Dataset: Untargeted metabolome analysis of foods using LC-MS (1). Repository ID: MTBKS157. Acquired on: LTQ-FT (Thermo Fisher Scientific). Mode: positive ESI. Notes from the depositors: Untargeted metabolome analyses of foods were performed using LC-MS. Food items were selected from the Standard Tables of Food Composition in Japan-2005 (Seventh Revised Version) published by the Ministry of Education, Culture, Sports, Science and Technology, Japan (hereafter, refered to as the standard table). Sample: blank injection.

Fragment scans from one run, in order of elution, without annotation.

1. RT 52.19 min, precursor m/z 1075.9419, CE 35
{323.551 36 / 816.207 64 / 1039.476 100}

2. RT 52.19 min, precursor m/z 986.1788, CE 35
{576.974 35 / 742.685 12 / 914.153 32 / 937.122 100 / 938.413 8 / 942.759 62 / 968.144 5}

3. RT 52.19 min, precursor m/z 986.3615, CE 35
{633.307 96 / 672.513 32 / 679.089 49 / 726.383 15 / 741.950 74 / 742.746 42 / 849.844 59 / 881.839 100 / 898.887 23}

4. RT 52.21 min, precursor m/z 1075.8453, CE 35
{904.769 100}

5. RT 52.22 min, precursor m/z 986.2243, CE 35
{326.464 69 / 421.548 68 / 653.642 100 / 786.795 94}

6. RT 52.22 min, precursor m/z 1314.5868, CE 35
{1067.070 100 / 1263.244 35}

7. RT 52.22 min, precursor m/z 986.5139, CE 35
{653.877 61 / 742.564 56 / 755.445 54 / 856.294 100 / 863.540 75 / 864.780 63 / 873.725 19 / 913.820 29 / 968.651 13}

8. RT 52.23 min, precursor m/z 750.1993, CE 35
{354.220 100 / 478.231 58 / 507.754 83}

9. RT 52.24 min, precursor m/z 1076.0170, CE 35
{459.862 6 / 719.737 25 / 731.227 13 / 852.168 9 / 976.866 15 / 1029.554 12 / 1053.288 100 / 1054.569 15 / 1058.316 12}

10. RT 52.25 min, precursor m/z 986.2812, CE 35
{633.950 40 / 796.038 100 / 967.961 50}

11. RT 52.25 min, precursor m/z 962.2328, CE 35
{943.937 100}

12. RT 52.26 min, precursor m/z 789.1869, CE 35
{547.420 33 / 601.386 34 / 714.759 45 / 740.624 100 / 771.253 80}

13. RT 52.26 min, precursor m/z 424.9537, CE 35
{133.132 9 / 191.107 18 / 263.292 9 / 283.281 15 / 331.358 11 / 353.171 26 / 367.454 20 / 375.202 26 / 379.206 10 / 383.858 9 / 405.967 28 / 407.045 100 / 407.977 11 / 416.351 15}

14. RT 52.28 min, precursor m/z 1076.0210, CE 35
{545.616 100 / 794.424 77}

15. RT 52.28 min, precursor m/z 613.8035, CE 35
{242.796 50 / 433.110 55 / 478.059 27 / 523.768 82 / 569.422 100 / 575.898 66 / 595.064 65 / 596.293 93}

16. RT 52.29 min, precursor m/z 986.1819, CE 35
{792.248 100 / 810.501 11 / 849.671 27}

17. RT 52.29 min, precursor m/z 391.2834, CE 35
{149.047 100 / 149.967 45 / 168.051 16 / 194.923 14 / 260.915 27 / 262.009 14 / 278.967 58 / 280.070 61 / 303.233 18 / 333.996 11 / 343.348 45 / 363.120 15 / 374.381 37 / 375.086 18}

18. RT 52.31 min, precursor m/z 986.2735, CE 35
{645.309 56 / 731.210 24 / 795.374 59 / 838.445 100}

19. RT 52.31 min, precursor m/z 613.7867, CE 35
{441.487 49 / 542.037 82 / 565.846 100}

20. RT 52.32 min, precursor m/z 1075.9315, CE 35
{319.591 27 / 479.344 37 / 854.300 17 / 974.171 100}

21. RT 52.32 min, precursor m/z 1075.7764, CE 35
{424.853 13 / 582.593 27 / 951.728 100}

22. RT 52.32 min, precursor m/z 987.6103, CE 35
{941.230 100}

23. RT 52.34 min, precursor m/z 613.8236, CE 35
{493.409 71 / 511.258 50 / 553.361 50 / 567.486 100}

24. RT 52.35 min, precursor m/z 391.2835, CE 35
{137.036 19 / 148.983 27 / 149.922 22 / 166.939 27 / 189.066 38 / 237.231 100 / 261.316 29 / 277.192 25 / 278.962 62 / 280.197 78 / 302.234 28 / 343.303 67 / 356.802 65 / 375.266 35}

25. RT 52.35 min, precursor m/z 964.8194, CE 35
{697.455 100}

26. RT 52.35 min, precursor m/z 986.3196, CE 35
{453.884 8 / 664.349 4 / 685.118 5 / 719.441 15 / 720.593 7 / 743.990 11 / 865.850 11 / 926.470 13 / 929.585 43 / 942.540 19 / 949.749 9 / 969.458 100 / 970.281 26 / 971.889 4}

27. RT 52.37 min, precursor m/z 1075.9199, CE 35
{449.954 100 / 547.897 66 / 815.489 72 / 985.911 87}

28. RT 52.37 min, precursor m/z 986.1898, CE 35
{513.436 100 / 787.058 79}

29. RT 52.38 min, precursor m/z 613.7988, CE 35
{415.148 23 / 455.262 100 / 558.733 28}

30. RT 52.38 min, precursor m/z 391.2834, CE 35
{148.999 100 / 150.084 85 / 151.161 10 / 154.933 14 / 167.074 31 / 167.998 9 / 183.149 8 / 265.084 11 / 278.824 9 / 279.968 38 / 325.313 7 / 342.969 19 / 351.068 7 / 366.788 13}

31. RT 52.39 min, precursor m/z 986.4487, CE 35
{375.371 15 / 401.923 10 / 617.475 44 / 715.672 100 / 723.256 22 / 724.365 14 / 754.720 29 / 900.738 22 / 920.011 72}

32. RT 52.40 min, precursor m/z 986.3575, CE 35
{668.648 11 / 676.569 35 / 856.604 100 / 864.954 26 / 878.007 42 / 940.564 27 / 968.331 13}

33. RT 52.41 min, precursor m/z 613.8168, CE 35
{439.536 58 / 515.394 83 / 523.386 100}

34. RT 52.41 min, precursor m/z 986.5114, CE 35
{290.128 36 / 731.375 23 / 754.735 14 / 912.084 33 / 925.049 11 / 946.125 19 / 950.863 17 / 967.995 100}

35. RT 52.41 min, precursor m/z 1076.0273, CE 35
{501.466 24 / 896.812 100}

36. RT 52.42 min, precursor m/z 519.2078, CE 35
{293.155 100 / 343.856 88 / 431.779 35 / 472.952 40}

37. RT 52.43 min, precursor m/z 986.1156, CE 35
{625.158 33 / 717.130 23 / 852.037 13 / 941.622 100 / 942.345 18 / 946.491 25 / 968.235 23}

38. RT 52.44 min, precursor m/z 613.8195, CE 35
{346.308 33 / 408.764 32 / 551.494 22 / 553.061 31 / 560.459 56 / 573.125 100 / 595.919 46 / 610.635 76}

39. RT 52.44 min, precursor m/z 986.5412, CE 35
{381.724 21 / 755.830 12 / 864.804 37 / 870.112 100 / 898.806 15 / 899.591 29 / 901.452 14 / 909.898 13 / 918.549 61 / 945.169 25 / 965.507 70 / 968.186 11 / 970.792 34 / 971.649 46}

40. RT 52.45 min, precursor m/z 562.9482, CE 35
{365.226 20 / 503.057 100 / 526.920 29 / 544.997 57}

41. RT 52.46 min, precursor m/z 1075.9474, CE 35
{916.038 100 / 1015.129 39}

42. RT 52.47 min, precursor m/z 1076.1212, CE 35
{729.813 100 / 1015.311 75}

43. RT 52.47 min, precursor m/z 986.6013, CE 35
{570.554 18 / 826.764 81 / 857.915 66 / 919.519 100 / 922.803 56 / 956.803 93}

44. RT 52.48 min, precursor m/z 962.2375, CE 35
{640.726 69 / 684.472 100}

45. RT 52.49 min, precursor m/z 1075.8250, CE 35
{440.102 36 / 899.570 100}

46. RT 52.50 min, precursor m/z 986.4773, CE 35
{441.446 12 / 731.240 70 / 777.506 28 / 826.245 55 / 856.471 81 / 891.282 40 / 898.252 100 / 918.620 52 / 939.647 14 / 962.383 7}

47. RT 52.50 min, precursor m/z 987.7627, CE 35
{357.319 18 / 505.468 8 / 635.875 7 / 788.950 21 / 790.393 16 / 796.203 31 / 821.957 100 / 969.289 10}

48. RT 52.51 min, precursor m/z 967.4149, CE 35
{698.141 46 / 920.724 100}

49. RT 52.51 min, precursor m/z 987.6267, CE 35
{277.281 33 / 514.333 45 / 645.985 80 / 968.959 100 / 970.643 76}

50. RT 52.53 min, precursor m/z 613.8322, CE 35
{454.772 100 / 546.313 34 / 577.713 61}

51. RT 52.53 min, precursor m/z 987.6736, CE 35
{467.900 19 / 507.272 100 / 742.211 29 / 796.001 95 / 844.987 73 / 962.794 40}

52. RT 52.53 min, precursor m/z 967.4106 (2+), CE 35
{1809.302 22 / 1830.370 79 / 1842.106 19 / 1843.219 54 / 1871.950 21 / 1878.399 22 / 1896.302 20 / 1899.203 98 / 1907.476 39 / 1914.711 20 / 1917.457 100 / 1920.915 24 / 1924.848 51 / 1934.757 30}

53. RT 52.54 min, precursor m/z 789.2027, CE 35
{533.339 100}

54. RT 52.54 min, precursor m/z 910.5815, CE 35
{489.368 100 / 893.041 19}

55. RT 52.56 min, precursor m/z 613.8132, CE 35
{358.296 46 / 376.284 23 / 441.077 19 / 455.441 47 / 508.872 17 / 529.247 23 / 566.458 21 / 567.820 26 / 595.184 100 / 595.958 40 / 608.862 34}

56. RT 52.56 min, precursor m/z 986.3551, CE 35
{827.535 61 / 860.031 92 / 895.459 100 / 899.463 66 / 968.160 77}

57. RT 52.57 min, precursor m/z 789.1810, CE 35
{649.644 100}

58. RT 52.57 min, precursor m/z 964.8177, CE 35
{830.329 100 / 831.331 56}

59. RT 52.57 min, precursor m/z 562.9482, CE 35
{554.697 100}

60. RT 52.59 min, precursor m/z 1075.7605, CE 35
{780.347 58 / 1026.968 100}
